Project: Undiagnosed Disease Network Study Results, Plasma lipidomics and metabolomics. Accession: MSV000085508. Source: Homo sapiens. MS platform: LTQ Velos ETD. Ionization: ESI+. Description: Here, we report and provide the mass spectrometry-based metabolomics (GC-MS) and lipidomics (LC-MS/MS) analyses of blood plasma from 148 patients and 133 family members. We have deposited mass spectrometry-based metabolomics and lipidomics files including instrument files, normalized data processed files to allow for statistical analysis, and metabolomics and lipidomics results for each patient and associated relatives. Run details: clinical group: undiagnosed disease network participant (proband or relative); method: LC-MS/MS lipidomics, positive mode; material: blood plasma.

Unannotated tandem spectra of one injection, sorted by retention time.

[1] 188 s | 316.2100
# m/z (Th),Int.
85.0480,49
102.0095,129
123.0216,14
155.1839,13
159.0761,22
176.0206,137
184.1476,33
188.1054,12
216.0499,999
217.1091,14
242.1053,10
254.2084,12
255.0556,22
256.1863,87
257.1098,234
260.1056,46
288.0112,12
298.1252,35
299.1409,41

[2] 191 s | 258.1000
# m/z (Th),Int.
87.9979,34
99.1031,71
103.0200,40
109.1276,35
116.8704,181
135.1401,143
140.0069,51
147.0255,49
161.1457,105
167.1097,113
173.1656,146
178.1116,259
184.2279,71
185.9113,99
186.9388,110
190.0686,55
199.0832,138
202.0842,77
207.9715,95
214.2250,190
216.2723,129
216.9653,63
222.2095,115
223.1191,389
230.2174,50
239.2915,80
240.1255,999
241.0989,939

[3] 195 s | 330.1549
# m/z (Th),Int.
85.1029,70
111.1189,47
144.9760,63
149.1796,37
169.0938,31
186.0428,238
191.0883,29
207.1105,999
207.9374,43
223.1936,28
256.2754,40
267.2043,52
268.3083,72
269.2469,110
270.1794,207
271.2310,91
272.1530,81
289.2145,26
293.2780,30
295.2719,55
297.3416,99
298.2267,248
301.1501,28
302.2149,28
302.8609,153
312.3490,326
313.1746,245
320.9700,82

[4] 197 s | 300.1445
# m/z (Th),Int.
110.0835,46
125.0813,76
135.9429,17
155.0827,18
165.1596,15
166.1851,20
167.9818,64
176.0487,17
182.1766,37
186.0884,15
196.2462,20
199.2452,32
208.1943,17
222.2425,56
224.2162,46
240.2099,68
253.1860,17
254.2922,58
255.1633,46
258.2537,26
259.0595,27
264.1985,37
265.2482,56
268.1772,35
271.0652,30
272.2064,24
282.2831,397
283.1255,999

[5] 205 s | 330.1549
# m/z (Th),Int.
145.1119,48
165.0763,49
169.8326,38
186.0338,239
187.0518,35
205.9802,20
207.1326,999
230.0434,24
252.1403,24
253.3184,19
254.0921,19
256.0107,23
258.2235,49
260.1711,20
267.1774,66
269.2743,70
270.2531,240
271.2535,279
272.2748,63
288.3129,21
289.1997,28
298.1699,34
301.2138,23
302.7869,132
311.3624,89
312.3019,187
313.2596,200
320.9881,32

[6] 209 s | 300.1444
# m/z (Th),Int.
86.1184,548
93.1036,59
95.0773,47
97.0961,36
113.9238,37
123.1005,75
168.0060,170
168.8772,112
176.0684,48
179.0476,55
187.0629,59
200.0001,43
205.2025,45
212.0432,49
214.1732,41
215.0199,113
226.9927,44
237.1120,53
241.0764,114
254.1950,57
255.2244,105
258.1596,106
261.7304,50
265.0941,37
268.1280,52
272.0012,89
282.2179,735
283.1277,999

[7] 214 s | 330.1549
# m/z (Th),Int.
145.1044,102
165.1138,6
186.0583,176
207.1244,10
229.9244,5
258.0978,17
271.1906,48
320.8551,10
330.1555,999

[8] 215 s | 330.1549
# m/z (Th),Int.
85.0528,120
141.0291,12
145.0650,30
169.0874,62
171.8787,13
176.1263,20
186.0086,130
187.0252,30
207.1873,473
216.0225,11
227.1309,12
251.2183,14
252.9893,17
254.0104,14
255.2077,15
256.0982,17
258.0004,20
269.3314,26
271.1609,999
272.2128,34
281.1938,11
289.2729,16
295.2713,17
302.9066,38
311.3002,41
312.2305,63
313.2773,89
320.9255,16

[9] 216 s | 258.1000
# m/z (Th),Int.
109.1470,121
118.1145,30
121.1280,35
123.0956,17
130.0051,51
138.1169,108
153.1140,52
160.1491,39
169.1243,15
174.0532,101
178.1646,57
180.2053,35
186.1323,106
196.0369,25
197.2119,27
198.2329,23
215.2129,50
221.9094,57
222.9942,119
225.1057,38
226.2268,181
229.2680,47
230.2799,199
239.1375,60
240.0314,569
241.0801,999

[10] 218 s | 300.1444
# m/z (Th),Int.
86.1204,217
88.1200,52
112.0168,30
153.0790,61
163.0857,43
168.0607,68
182.0999,87
184.1763,30
189.2216,90
193.1012,44
198.1353,56
200.1917,37
204.0266,53
212.1130,53
226.1217,29
239.1688,97
241.1987,69
244.1354,30
247.2540,81
253.2774,107
254.1844,84
255.1112,40
267.9630,54
273.7193,27
277.9435,46
282.1996,489
283.0503,999
300.1484,416

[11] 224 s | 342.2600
# m/z (Th),Int.
84.9905,184
157.0657,13
163.0796,86
181.1565,161
199.2311,24
283.1850,999
300.8868,30
324.2700,15

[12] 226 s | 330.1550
# m/z (Th),Int.
85.0431,67
124.0525,43
144.9492,84
164.8744,67
169.1451,34
175.1183,40
186.0566,275
187.1565,52
207.0426,999
226.0899,32
251.0234,33
252.0312,118
253.0591,34
254.0927,80
256.1805,52
258.0634,50
266.7834,41
268.2002,59
269.1534,28
270.1628,66
271.1437,508
272.2061,45
294.2479,29
295.2475,52
302.9203,75
312.1910,152
313.1060,199
320.7995,61
